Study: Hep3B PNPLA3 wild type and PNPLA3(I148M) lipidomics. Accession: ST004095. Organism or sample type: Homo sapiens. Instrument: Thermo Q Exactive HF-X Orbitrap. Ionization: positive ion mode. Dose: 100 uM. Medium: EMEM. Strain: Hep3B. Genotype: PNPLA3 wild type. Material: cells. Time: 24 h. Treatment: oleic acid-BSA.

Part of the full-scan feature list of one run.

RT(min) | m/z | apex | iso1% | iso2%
16.55 | 341.305 | 1.4e7 | 24 | 3
16.55 | 605.550 | 1.2e7 | 44 | 9
16.71 | 648.629 | 1.6e8 | 47 | 12
16.71 | 630.618 | 1.4e8 | 48 | 16
16.71 | 670.611 | 5.3e7 | 45 | 12
16.71 | 692.666 | 1.5e7 | 44 | 10
16.71 | 1318.233 | 1.2e7 | 91 | 44
16.77 | 801.684 | 5.2e7 | 51 | 15
16.77 | 967.880 | 1.5e7 | 68 | 26
16.86 | 606.618 | 1.3e7 | 46 | 10
16.87 | 644.595 | 2.0e7 | 47 | 10
16.89 | 622.613 | 3.3e7 | 47 | 11
16.89 | 604.603 | 2.9e7 | 47 | -
16.97 | 828.648 | 8.1e6 | 53 | 17
17.07 | 812.697 | 2.3e7 | - | -
17.11 | 841.716 | 2.1e7 | 55 | 17
17.12 | 648.629 | 5.0e7 | 48 | 13
17.12 | 630.618 | 4.0e7 | 46 | 12
17.12 | 670.611 | 3.0e7 | 47 | 12
17.12 | 692.666 | 8.3e6 | 46 | 11
17.29 | 870.694 | 1.1e7 | 56 | 17
17.29 | 852.647 | 8.9e6 | 62 | 23
17.33 | 967.880 | 3.0e7 | 65 | 25
17.35 | 815.700 | 2.0e8 | 52 | 15
17.35 | 837.682 | 1.5e7 | 50 | 16
17.42 | 636.629 | 1.5e7 | 45 | 11
17.42 | 658.611 | 1.0e7 | 47 | 12
17.44 | 618.618 | 1.2e7 | 47 | 26
17.48 | 1266.131 | 1.2e7 | 91 | 46
17.49 | 694.634 | 1.2e7 | 50 | 14
17.58 | 634.650 | 8.8e6 | 44 | 11
17.89 | 650.645 | 1.0e8 | 47 | 12
17.89 | 632.634 | 7.8e7 | 47 | 25
17.89 | 672.627 | 3.4e7 | 45 | 12
17.89 | 694.682 | 8.7e6 | 50 | 10
18.17 | 812.655 | 1.3e7 | 58 | 16
18.31 | 1414.975 | 8.6e6 | 92 | 44
18.36 | 722.666 | 1.3e7 | 50 | 14
18.42 | 1440.990 | 1.1e7 | 85 | 42
18.49 | 882.733 | 5.3e7 | 67 | 21
18.51 | 890.780 | 1.1e7 | 72 | -
18.53 | 864.765 | 8.5e6 | - | -
18.53 | 1467.006 | 8.2e6 | 95 | 45
18.55 | 764.676 | 1.1e7 | 55 | -
18.58 | 892.794 | 8.2e6 | 67 | 27
18.60 | 636.665 | 8.5e6 | 48 | 12
18.72 | 790.692 | 1.2e7 | 57 | -
18.74 | 1416.990 | 2.1e7 | 82 | 41
18.74 | 840.708 | 1.0e7 | 61 | -
18.76 | 866.723 | 1.8e7 | 64 | -
18.79 | 383.331 | 1.4e7 | 28 | -
18.81 | 1443.006 | 3.0e7 | 86 | 43
18.84 | 892.739 | 2.5e7 | 60 | -
18.90 | 1469.021 | 2.0e7 | 90 | 45
18.90 | 918.754 | 9.1e6 | 81 | -
18.99 | 842.723 | 3.6e7 | 66 | -
18.99 | 816.707 | 2.7e7 | 60 | -
19.07 | 766.692 | 1.6e8 | 52 | 15
19.07 | 797.662 | 2.0e7 | 50 | 15
19.07 | 771.647 | 1.6e7 | 49 | 16
19.07 | 521.456 | 1.3e7 | 31 | -
19.07 | 944.770 | 1.2e7 | 70 | 26
19.07 | 994.785 | 1.1e7 | 62 | 29
19.09 | 792.707 | 2.3e8 | 59 | 16
19.09 | 740.676 | 3.5e7 | 53 | 15
19.09 | 918.811 | 8.9e6 | 76 | -
19.13 | 1419.006 | 1.4e7 | 87 | 40
19.18 | 868.738 | 7.3e7 | 64 | -
19.19 | 1445.021 | 3.9e7 | 87 | 41
19.19 | 842.723 | 2.9e7 | 60 | -
19.21 | 894.754 | 1.0e8 | 63 | 23
19.24 | 818.723 | 2.0e8 | 61 | 18
19.24 | 823.678 | 1.5e7 | 56 | 19
19.27 | 880.717 | 1.6e8 | 63 | 20
19.27 | 863.691 | 5.1e7 | 70 | 23
19.27 | 1471.037 | 3.2e7 | 95 | 44
19.27 | 885.673 | 9.1e6 | 65 | 25
19.28 | 907.728 | 1.5e7 | 68 | 27
19.29 | 970.785 | 2.8e7 | 70 | 27
19.29 | 918.812 | 1.5e7 | 69 | 21
19.31 | 944.770 | 1.7e7 | 70 | -
19.31 | 996.801 | 1.1e7 | 91 | 38
19.32 | 892.796 | 1.0e7 | 62 | 22
19.35 | 849.694 | 1.0e7 | 65 | -
19.37 | 844.738 | 1.4e8 | 59 | 20
19.38 | 894.754 | 1.8e8 | 65 | -
19.38 | 806.723 | 5.5e7 | 61 | 18
19.38 | 780.707 | 4.3e7 | 55 | 15
19.38 | 899.710 | 1.0e7 | 69 | -
19.40 | 868.738 | 5.0e7 | 66 | -
19.43 | 920.770 | 3.3e8 | 69 | 23
19.43 | 925.725 | 1.9e7 | 69 | 22
19.43 | 941.699 | 8.1e6 | 65 | 26
19.49 | 946.786 | 6.5e7 | 75 | 29
19.49 | 832.738 | 4.2e7 | 62 | 20
19.49 | 882.754 | 1.2e7 | 60 | -
19.49 | 908.770 | 1.2e7 | 63 | 26
19.51 | 858.754 | 2.0e7 | 65 | -
19.53 | 972.801 | 2.0e7 | 73 | 32
19.56 | 1447.036 | 2.0e7 | 77 | 40
19.57 | 950.801 | 1.1e7 | 60 | 50
19.59 | 870.754 | 2.7e8 | 63 | 21
19.59 | 901.725 | 1.6e7 | 65 | 24
19.59 | 875.709 | 1.6e7 | 61 | 23
19.59 | 681.650 | 1.4e7 | - | -
19.60 | 896.770 | 3.1e8 | 64 | 23
19.60 | 1473.052 | 1.9e7 | 93 | 48
19.62 | 701.619 | 4.0e7 | - | -
19.63 | 922.785 | 2.0e8 | 66 | 25
19.65 | 825.694 | 2.0e7 | 55 | 18
19.65 | 876.764 | 1.0e7 | 61 | 24
19.65 | 934.785 | 1.0e7 | 61 | 24
19.69 | 521.456 | 5.8e7 | 34 | -
19.69 | 1597.428 | 4.5e7 | 121 | 70
19.71 | 820.738 | 1.2e9 | 59 | 18
19.71 | 794.723 | 9.3e8 | 55 | 16
19.71 | 549.487 | 6.3e7 | 33 | 6
19.71 | 575.503 | 5.9e7 | 39 | -
19.71 | 1623.444 | 4.8e7 | 116 | 67
19.71 | 495.440 | 3.5e7 | 38 | 5
19.71 | 1571.412 | 2.7e7 | 111 | 55
19.71 | 523.472 | 2.0e7 | 37 | -
19.71 | 799.678 | 1.4e7 | 51 | 21
19.71 | 578.522 | 9.2e6 | - | -
19.72 | 768.707 | 1.3e8 | 55 | 14
19.72 | 1649.459 | 3.1e7 | 114 | 71
19.75 | 846.754 | 1.0e9 | 60 | 20
19.75 | 547.472 | 3.5e7 | 38 | -
19.76 | 922.785 | 3.1e8 | 64 | 24
19.78 | 601.519 | 1.1e7 | 42 | -
19.79 | 872.770 | 4.9e8 | 63 | 21
19.79 | 896.770 | 2.8e8 | 63 | -
19.79 | 1675.474 | 2.2e7 | 115 | -
19.79 | 1701.490 | 1.4e7 | 113 | 61
19.79 | 573.487 | 9.6e6 | 53 | -
19.79 | 902.780 | 8.3e6 | 73 | 23
19.81 | 603.534 | 1.9e7 | 41 | -
19.81 | 851.710 | 1.8e7 | 62 | 19
19.81 | 1024.832 | 1.4e7 | 69 | 29
19.82 | 870.754 | 5.1e7 | 53 | -
19.84 | 577.519 | 2.2e7 | - | -
19.84 | 998.816 | 8.8e6 | 79 | -
19.87 | 877.725 | 1.2e7 | 72 | -
19.88 | 910.785 | 2.9e7 | 64 | 26
19.88 | 884.770 | 2.4e7 | 65 | -
19.90 | 903.741 | 9.9e6 | 75 | -
19.91 | 936.801 | 1.9e7 | 73 | 27
19.91 | 972.801 | 1.2e7 | 74 | -
19.93 | 953.756 | 1.3e7 | 67 | -
19.93 | 976.819 | 1.2e7 | - | -
19.94 | 948.801 | 7.6e8 | 69 | 24
19.97 | 922.786 | 6.1e8 | 66 | -
19.97 | 834.754 | 3.3e8 | 59 | 19
19.97 | 860.770 | 2.9e8 | 62 | 19
19.97 | 702.622 | 2.0e7 | - | -
19.97 | 927.741 | 1.0e7 | 69 | -
19.99 | 808.738 | 1.9e8 | 57 | 17
19.99 | 563.503 | 9.0e6 | 39 | -
19.99 | 535.472 | 8.5e6 | 42 | -
20.00 | 896.770 | 1.3e8 | 64 | -
20.00 | 782.723 | 3.6e7 | 52 | 18
20.00 | 1000.832 | 2.4e7 | 72 | 28
20.02 | 974.817 | 2.5e7 | 74 | -
20.02 | 839.710 | 8.4e6 | 66 | 26
20.03 | 686.627 | 9.2e6 | - | -
20.05 | 886.785 | 1.1e8 | 67 | 22
20.09 | 955.771 | 8.9e6 | 59 | 22
20.11 | 929.756 | 2.4e7 | 70 | 27
20.11 | 980.826 | 1.1e7 | 58 | 25
20.11 | 945.730 | 8.7e6 | 56 | -
20.12 | 924.801 | 1.2e9 | 67 | 23
20.12 | 625.518 | 9.8e6 | 51 | -
20.14 | 898.786 | 6.7e8 | 65 | 22
20.14 | 950.817 | 4.8e8 | 68 | 27
20.14 | 1831.569 | 1.8e7 | 133 | 86
20.14 | 912.801 | 1.7e7 | 59 | 19
20.14 | 1805.554 | 1.5e7 | 132 | 95
20.14 | 903.741 | 9.8e6 | 57 | -
20.14 | 1857.584 | 9.1e6 | 132 | 94
20.15 | 976.832 | 3.8e7 | 83 | 38
20.17 | 1755.539 | 2.3e7 | 143 | 82
20.17 | 1781.553 | 1.6e7 | 138 | 90
20.17 | 1729.522 | 1.2e7 | 103 | -
20.20 | 829.798 | 2.0e8 | 54 | 18
20.20 | 1686.553 | 1.8e7 | 116 | 65
20.20 | 570.547 | 1.5e7 | 42 | -
20.20 | 853.726 | 1.3e7 | - | -
20.20 | 828.791 | 1.2e7 | - | -
20.21 | 1705.523 | 1.5e8 | 113 | 71
20.21 | 851.779 | 6.9e7 | 18 | -
20.21 | 1660.536 | 2.3e7 | 116 | 64
20.23 | 1679.507 | 1.3e8 | 120 | 71
20.23 | 1731.538 | 6.2e7 | 117 | 81
20.24 | 874.785 | 1.8e9 | 62 | 20
20.24 | 549.487 | 1.1e8 | 37 | -
20.24 | 603.534 | 7.4e7 | 44 | 10
20.24 | 214.415 | 8.4e6 | - | -
20.26 | 848.770 | 1.7e9 | 60 | 18
20.26 | 822.754 | 9.2e8 | 55 | 18
20.26 | 575.503 | 1.3e8 | 35 | -
20.26 | 1653.491 | 9.8e7 | 100 | 58
20.26 | 577.519 | 8.1e7 | 44 | 9
20.26 | 523.472 | 4.8e7 | 34 | -
20.27 | 1627.475 | 4.3e7 | 93 | 60
20.27 | 1601.461 | 1.1e7 | 103 | 57
20.29 | 796.739 | 2.1e8 | 51 | 14
20.30 | 950.816 | 5.2e7 | 67 | -
20.32 | 900.801 | 7.9e8 | 63 | 22
20.32 | 601.519 | 3.8e7 | 41 | -
20.32 | 1757.554 | 3.0e7 | 106 | 68
20.32 | 551.503 | 2.1e7 | 52 | 10
20.33 | 924.801 | 6.8e7 | 70 | -
20.35 | 879.741 | 1.4e7 | 59 | -
20.35 | 964.832 | 1.1e7 | 71 | 29
20.36 | 938.816 | 2.3e7 | 61 | 27
20.38 | 898.785 | 1.9e7 | 64 | -
20.39 | 926.817 | 6.2e8 | 65 | 23
20.39 | 1783.569 | 1.4e7 | 143 | 84
20.39 | 905.757 | 1.3e7 | 69 | 22
20.39 | 931.772 | 1.0e7 | 63 | -
20.39 | 627.534 | 1.0e7 | 44 | 17
20.41 | 810.754 | 2.2e7 | 62 | -
20.42 | 912.801 | 2.6e7 | 64 | -
20.42 | 1771.569 | 1.2e7 | 136 | 89
20.44 | 976.832 | 7.8e7 | 69 | -
20.44 | 893.756 | 1.7e7 | 61 | 16
20.44 | 1745.554 | 1.3e7 | 140 | 90
20.44 | 1719.538 | 1.0e7 | 108 | 70
20.45 | 888.801 | 1.0e9 | 63 | 20
20.45 | 1760.572 | 2.3e7 | 61 | 26
20.47 | 1733.554 | 4.3e7 | 120 | 74
20.47 | 589.519 | 4.1e7 | 44 | 12
20.48 | 862.786 | 1.3e9 | 60 | 19
20.48 | 1707.538 | 4.8e7 | 113 | 80
20.48 | 867.741 | 1.9e7 | 68 | 18
20.48 | 918.811 | 8.9e6 | 58 | -
20.48 | 1797.585 | 8.8e6 | 143 | -
20.50 | 563.503 | 5.2e7 | 39 | 9
20.50 | 1681.523 | 2.7e7 | 129 | 73
20.51 | 836.770 | 6.5e8 | 58 | 17
20.51 | 950.817 | 9.3e7 | 67 | -
20.51 | 537.488 | 1.8e7 | 31 | -
20.51 | 1655.508 | 1.4e7 | 119 | 78
20.51 | 841.726 | 1.2e7 | 61 | 16
20.53 | 551.503 | 9.1e6 | - | -
20.54 | 810.754 | 1.0e8 | 57 | 17
20.54 | 914.817 | 7.4e7 | 68 | 27
20.54 | 924.801 | 3.5e7 | 68 | -
20.56 | 978.849 | 1.2e9 | 70 | 26
20.56 | 1005.862 | 2.2e7 | 62 | 25
20.56 | 1002.848 | 1.4e7 | 81 | -
20.57 | 983.804 | 2.0e7 | 66 | 25
20.57 | 681.650 | 1.3e7 | - | -
20.57 | 679.566 | 1.1e7 | 53 | -
20.57 | 1939.665 | 9.7e6 | 150 | 99
20.57 | 1034.873 | 9.4e6 | 76 | 26
20.59 | 701.619 | 4.0e7 | 47 | -
20.59 | 1913.650 | 1.2e7 | 146 | 98
20.60 | 952.833 | 9.3e8 | 67 | 24
20.60 | 957.788 | 1.7e7 | 79 | 26
20.60 | 1887.632 | 8.6e6 | 155 | 103
20.62 | 940.832 | 4.2e7 | 68 | 30
20.62 | 1004.863 | 1.8e7 | - | -
20.62 | 685.624 | 1.7e7 | - | -
20.63 | 850.785 | 1.1e8 | 59 | 20
20.63 | 907.772 | 2.6e7 | 64 | 25
20.63 | 958.841 | 1.1e7 | 50 | -
20.63 | 1837.618 | 1.1e7 | 121 | 77
20.65 | 1811.602 | 1.4e7 | 122 | 91
20.68 | 902.817 | 4.2e9 | 63 | 21
20.68 | 1787.601 | 2.9e8 | 129 | 82
20.68 | 894.934 | 2.0e7 | - | -
20.68 | 910.804 | 1.8e7 | - | -
20.69 | 603.534 | 2.8e8 | 45 | 10
20.69 | 895.926 | 1.2e7 | - | -
20.69 | 911.821 | 1.2e7 | 31 | -
20.71 | 1761.585 | 3.6e8 | 125 | 81
20.72 | 1735.570 | 3.1e8 | 121 | 80
20.72 | 214.413 | 8.5e6 | - | -
20.74 | 876.801 | 2.7e9 | 62 | 20
20.75 | 577.519 | 2.4e8 | 41 | 9
20.75 | 1709.554 | 2.1e8 | 121 | 74
20.75 | 869.257 | 9.5e6 | - | -
20.75 | 884.444 | 9.3e6 | - | -
20.77 | 1683.538 | 1.5e8 | 124 | 70
20.78 | 850.786 | 1.7e9 | 61 | 19
20.78 | 551.503 | 1.0e8 | 42 | 10
20.80 | 1657.523 | 6.8e7 | 123 | 75
20.80 | 855.741 | 1.1e7 | 74 | -
20.80 | 549.487 | 8.9e6 | 31 | -
20.81 | 824.770 | 7.0e8 | 57 | 16
20.81 | 1631.507 | 2.3e7 | 115 | 68
20.81 | 829.724 | 1.0e7 | 54 | 24
20.83 | 928.832 | 2.6e8 | 73 | 24
20.84 | 952.833 | 1.5e7 | 62 | -
20.84 | 907.771 | 1.2e7 | - | -
20.84 | 966.849 | 1.1e7 | 71 | 29
20.84 | 881.757 | 8.2e6 | 66 | -
20.86 | 1749.584 | 1.1e7 | 120 | 85
20.86 | 1723.569 | 9.5e6 | 107 | 59
20.87 | 888.801 | 9.3e6 | 63 | -
20.89 | 980.864 | 3.4e8 | 71 | 26
20.90 | 954.848 | 2.1e8 | 69 | 25
20.90 | 838.785 | 5.0e7 | 56 | 20
20.92 | 916.833 | 6.7e8 | 66 | 22
20.92 | 617.550 | 2.1e7 | 42 | 14
20.92 | 921.787 | 1.3e7 | 71 | 21
20.92 | 1004.864 | 1.3e7 | 69 | -
20.92 | 940.831 | 1.1e7 | 65 | -
20.92 | 369.351 | 1.0e7 | 32 | -
20.92 | 944.852 | 9.5e6 | - | -
20.92 | 1815.631 | 9.2e6 | 127 | 81
20.93 | 1789.617 | 1.9e7 | 127 | 83
20.95 | 890.817 | 1.2e9 | 63 | 21
20.95 | 1763.601 | 3.7e7 | 115 | 77
20.95 | 946.842 | 1.2e7 | 54 | 22
20.96 | 591.534 | 4.1e7 | 46 | 8
20.96 | 895.772 | 2.4e7 | 72 | 25
20.98 | 1737.586 | 2.9e7 | 133 | 81
20.98 | 942.848 | 2.5e7 | 76 | -
20.99 | 864.801 | 8.8e8 | 61 | 20
20.99 | 1711.570 | 2.0e7 | 134 | 76
20.99 | 920.826 | 1.2e7 | 58 | 19
21.01 | 1006.879 | 1.9e8 | 74 | 28
21.01 | 869.757 | 2.4e7 | 58 | 20
21.01 | 565.519 | 2.1e7 | 45 | 9
21.04 | 838.786 | 2.0e8 | 59 | 18
21.04 | 968.864 | 1.9e7 | 78 | 31
21.05 | 980.864 | 2.4e8 | 71 | 27
21.05 | 1032.895 | 1.3e7 | 92 | 41
21.05 | 985.819 | 8.6e6 | 87 | 26
21.08 | 951.776 | 9.3e6 | 51 | -
21.10 | 935.804 | 3.2e7 | 62 | 23
21.10 | 986.872 | 1.4e7 | 71 | 25
21.10 | 1849.624 | 8.5e6 | 75 | 39
21.11 | 957.865 | 3.8e7 | 58 | -
21.13 | 930.848 | 2.9e9 | 66 | 23
21.13 | 1843.663 | 1.9e8 | 135 | 93
21.13 | 631.565 | 9.0e7 | 40 | 9
21.13 | 603.534 | 4.0e7 | 49 | -
21.13 | 204.959 | 9.1e6 | - | -
21.14 | 1817.648 | 1.9e8 | 123 | 85
21.16 | 904.938 | 1.4e7 | 69 | -
21.19 | 904.833 | 2.3e9 | 63 | 21
21.19 | 1791.632 | 1.9e8 | 118 | 80
21.19 | 905.729 | 8.3e6 | - | -
21.20 | 1765.617 | 1.5e8 | 121 | 83
21.20 | 605.550 | 9.3e7 | 44 | 11
21.20 | 909.789 | 1.7e7 | 61 | 18
21.22 | 577.519 | 4.9e7 | 42 | -
21.23 | 878.817 | 2.0e9 | 62 | 20
21.23 | 1739.601 | 1.2e8 | 127 | 78
21.25 | 1713.585 | 6.1e7 | 117 | 83
21.25 | 883.772 | 2.2e7 | 65 | 19
21.25 | 934.843 | 9.1e6 | 57 | -
21.26 | 579.534 | 7.5e7 | 40 | 8
21.26 | 1687.569 | 2.3e7 | 121 | 74
21.28 | 852.801 | 9.2e8 | 60 | 19
21.28 | 551.503 | 2.9e7 | 40 | 9
21.29 | 857.757 | 2.0e7 | 59 | 19
21.31 | 1008.895 | 5.7e7 | 70 | 25
21.31 | 956.864 | 5.3e7 | - | -
21.31 | 666.619 | 2.5e7 | 53 | 15
21.32 | 369.351 | 1.5e8 | 29 | 5
21.32 | 1263.172 | 1.4e7 | 95 | 48
21.33 | 944.864 | 1.8e8 | 69 | 26
21.33 | 982.880 | 5.8e7 | 81 | -
21.33 | 1211.140 | 1.6e7 | 89 | 44
21.33 | 692.634 | 1.5e7 | 51 | 16
21.36 | 1032.895 | 1.1e7 | 73 | -
21.36 | 970.879 | 9.0e6 | 82 | 46
21.38 | 918.849 | 4.1e8 | 65 | 22
21.38 | 718.649 | 1.1e7 | 57 | 13
21.39 | 923.804 | 2.2e7 | 58 | 20
21.42 | 1034.911 | 2.7e7 | 71 | 29
21.44 | 892.833 | 3.5e8 | 63 | 21
21.44 | 897.788 | 1.9e7 | 64 | 20
21.48 | 866.817 | 1.0e8 | 62 | 19
21.50 | 369.351 | 6.1e7 | 29 | 4
21.51 | 984.894 | 7.9e7 | 88 | 41
21.51 | 744.665 | 5.6e7 | 60 | 19
21.51 | 963.835 | 2.5e7 | 69 | 27
21.51 | 631.566 | 1.0e7 | - | -
21.53 | 1685.510 | 1.4e7 | 135 | 88
21.53 | 1014.905 | 1.0e7 | 70 | 31
21.53 | 1471.296 | 9.8e6 | 101 | 68
21.54 | 958.879 | 1.4e9 | 68 | 25
21.54 | 1899.726 | 2.9e7 | 153 | 91
21.54 | 659.597 | 2.7e7 | 47 | 12
21.54 | 603.534 | 1.2e7 | 44 | -
21.56 | 1873.710 | 3.5e7 | 140 | 90
21.56 | 1659.494 | 8.8e6 | 99 | 59
21.57 | 577.519 | 9.2e6 | - | -
21.59 | 932.864 | 1.3e9 | 66 | 22
21.59 | 1847.695 | 3.7e7 | 139 | 90
21.59 | 937.819 | 2.6e7 | 61 | 18
21.59 | 988.890 | 1.0e7 | 86 | 29
21.63 | 1821.680 | 2.8e7 | 127 | 90
21.63 | 633.581 | 2.6e7 | 38 | 9
21.63 | 605.550 | 1.7e7 | 51 | -
